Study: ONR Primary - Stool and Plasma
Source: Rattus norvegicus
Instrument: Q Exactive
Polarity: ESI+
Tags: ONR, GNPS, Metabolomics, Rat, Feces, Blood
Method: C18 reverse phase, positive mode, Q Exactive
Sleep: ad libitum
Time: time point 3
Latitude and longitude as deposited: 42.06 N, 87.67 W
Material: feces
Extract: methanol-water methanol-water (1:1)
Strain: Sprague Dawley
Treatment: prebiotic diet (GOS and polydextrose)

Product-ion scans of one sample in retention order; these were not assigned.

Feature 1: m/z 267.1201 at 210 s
mass  height
56.966  0.05
84.081  0.08
89.975  0.04
105.070  0.05
138.128  0.09
198.798  0.05
203.143  0.10
204.176  0.12
221.133  0.05
221.155  0.05
237.951  0.05
267.120  1.00

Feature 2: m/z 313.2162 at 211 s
mass  height
77.018  0.12
81.071  0.12
83.086  0.10
95.086  0.15
107.086  0.16
109.102  0.09
119.085  0.10
121.101  0.11
135.117  0.11
145.102  0.15
159.117  0.11
171.117  0.18
185.133  0.12
197.133  0.12
199.148  0.16
209.133  0.12
235.149  0.09
249.164  0.21
253.195  0.10
277.216  0.11
295.206  0.20
313.217  1.00

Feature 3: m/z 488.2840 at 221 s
mass  height
110.072  0.08
178.098  0.26
180.102  0.03
184.108  0.10
196.108  1.00
197.112  0.06

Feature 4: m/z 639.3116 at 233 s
mass  height
75.923  0.07
83.101  0.05
97.859  0.06
127.844  0.06
140.068  0.26
160.830  0.06
199.871  0.06
212.066  0.66
224.066  0.83
225.070  0.07
330.351  0.07
337.153  0.09
345.155  1.00
346.160  0.13
388.087  0.07
389.144  0.47
470.239  0.25
514.226  0.47
639.310  0.13

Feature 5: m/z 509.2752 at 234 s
mass  height
144.081  0.30
168.102  0.13
180.102  1.00
181.105  0.05
217.097  0.10
293.186  0.07
305.186  0.06

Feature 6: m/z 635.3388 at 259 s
mass  height
88.992  0.04
99.953  0.04
136.147  0.05
140.068  0.34
148.073  0.19
202.084  0.44
204.063  0.14
206.079  0.18
250.312  0.05
327.168  0.11
331.163  1.00
332.164  0.06

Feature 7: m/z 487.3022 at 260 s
mass  height
77.945  0.03
95.086  0.05
469.293  0.19
487.300  1.00

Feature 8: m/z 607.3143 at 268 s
mass  height
53.895  0.05
140.069  0.90
141.071  0.09
148.076  0.18
166.087  1.00
180.103  0.09
273.160  0.13
286.746  0.08
291.171  0.22
293.985  0.07
470.508  0.09
506.835  0.08
564.201  0.10

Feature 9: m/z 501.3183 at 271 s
mass  height
298.276  0.07
478.737  0.08
501.325  1.00

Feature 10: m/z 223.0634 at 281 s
mass  height
56.966  0.14
73.048  0.09
81.071  0.09
83.873  0.06
91.058  0.11
99.992  0.07
147.044  0.08
176.981  0.10
207.032  0.16
209.011  0.10
214.113  0.13
223.064  1.00

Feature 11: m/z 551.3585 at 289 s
mass  height
130.022  0.06
134.097  1.00
140.878  0.06
180.102  0.70
243.146  0.08
259.181  0.17
299.199  0.07
413.882  0.07

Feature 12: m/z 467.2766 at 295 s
mass  height
75.027  0.26
77.023  0.31
92.053  0.06
94.049  0.11
117.031  0.05
173.132  0.05
215.011  0.05
341.288  0.05
418.798  0.05
467.275  1.00

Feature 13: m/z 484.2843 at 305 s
mass  height
75.027  0.07
77.023  0.12
90.977  0.06
94.049  0.05
232.907  0.05
247.025  0.04
316.937  0.05
423.288  0.11
467.273  0.07
484.285  1.00

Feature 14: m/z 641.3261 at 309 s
mass  height
212.066  0.35
224.066  1.00
225.069  0.05
315.168  0.20
337.150  0.66
338.152  0.05
349.150  0.11

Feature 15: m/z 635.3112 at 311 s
mass  height
180.102  0.06
224.059  0.15
242.070  0.10
254.069  0.06
331.135  0.12
343.138  0.05
349.143  1.00
350.147  0.06
361.145  0.04
367.154  0.45
372.160  0.05
385.144  0.07
456.218  0.10
510.228  0.17

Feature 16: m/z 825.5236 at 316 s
mass  height
373.273  0.04
413.266  0.12
435.248  1.00
436.252  0.10
522.286  0.06

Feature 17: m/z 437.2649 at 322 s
mass  height
55.987  0.05
68.923  0.06
81.071  0.09
95.086  0.08
103.873  0.05
109.101  0.09
167.806  0.07
188.152  0.08
437.264  1.00

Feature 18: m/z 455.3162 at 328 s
mass  height
95.086  0.03
149.097  0.04
413.266  0.96
414.270  1.00
415.273  0.08
455.314  0.38

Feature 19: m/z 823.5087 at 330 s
mass  height
253.809  0.04
408.827  0.04
428.993  0.04
433.233  0.93
434.236  0.76
435.247  1.00
436.250  0.12
521.200  0.04
774.656  0.05

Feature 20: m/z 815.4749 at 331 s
mass  height
236.278  0.06
285.246  0.04
420.443  0.05
427.217  0.25
428.219  0.06
445.226  1.00
446.228  0.13
463.236  0.07

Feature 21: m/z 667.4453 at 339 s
mass  height
335.190  0.24
353.200  1.00
354.203  0.08
371.211  0.82
372.213  0.05
403.112  0.04
423.425  0.03
518.422  0.03

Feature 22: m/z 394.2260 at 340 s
mass  height
62.067  0.04
81.071  0.04
96.045  0.08
97.032  0.04
116.099  0.03
209.006  0.04
335.189  0.32
336.190  0.04
353.156  0.05
353.200  1.00
354.204  0.11
371.211  0.50
376.212  0.05

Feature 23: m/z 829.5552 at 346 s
mass  height
207.992  0.03
435.248  0.12
436.253  0.16
437.264  1.00
438.266  0.12

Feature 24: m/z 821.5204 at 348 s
mass  height
63.071  0.06
220.208  0.07
263.188  0.07
290.022  0.09
362.403  0.07
429.229  0.32
430.235  0.09
447.242  1.00
448.244  0.24
465.249  0.13
530.464  0.08
676.337  0.10

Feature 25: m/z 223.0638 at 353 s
mass  height
56.966  0.33
96.054  0.34
223.063  1.00

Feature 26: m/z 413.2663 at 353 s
mass  height
81.070  0.10
86.118  0.06
97.102  0.06
107.086  0.08
109.102  0.09
121.102  0.12
133.101  0.09
147.118  0.07
173.133  0.11
193.017  0.06
215.180  0.07
384.232  0.06
386.823  0.06
395.296  0.08
410.657  0.06
413.265  1.00

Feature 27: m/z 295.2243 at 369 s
mass  height
69.071  0.04
71.086  0.10
81.071  0.09
95.086  0.07
99.081  0.13
147.117  0.11
181.159  0.07
261.222  0.08
279.233  0.12
292.986  0.05
295.224  1.00

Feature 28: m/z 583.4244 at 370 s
mass  height
55.893  0.04
275.791  0.06
293.180  0.20
311.189  0.97
312.194  0.06
329.200  1.00
347.210  0.37
348.215  0.06
352.214  0.07
576.101  0.06
583.427  0.09

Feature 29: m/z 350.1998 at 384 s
mass  height
108.893  0.05
309.174  0.14
327.185  1.00
328.189  0.13
331.728  0.07
333.241  0.06
345.194  0.44

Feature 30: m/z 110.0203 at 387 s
mass  height
55.055  0.07
67.055  0.24
68.943  0.05
69.071  0.13
72.938  0.04
77.999  0.05
81.071  0.09
87.005  1.00
88.005  0.10
96.010  0.18
97.010  0.10
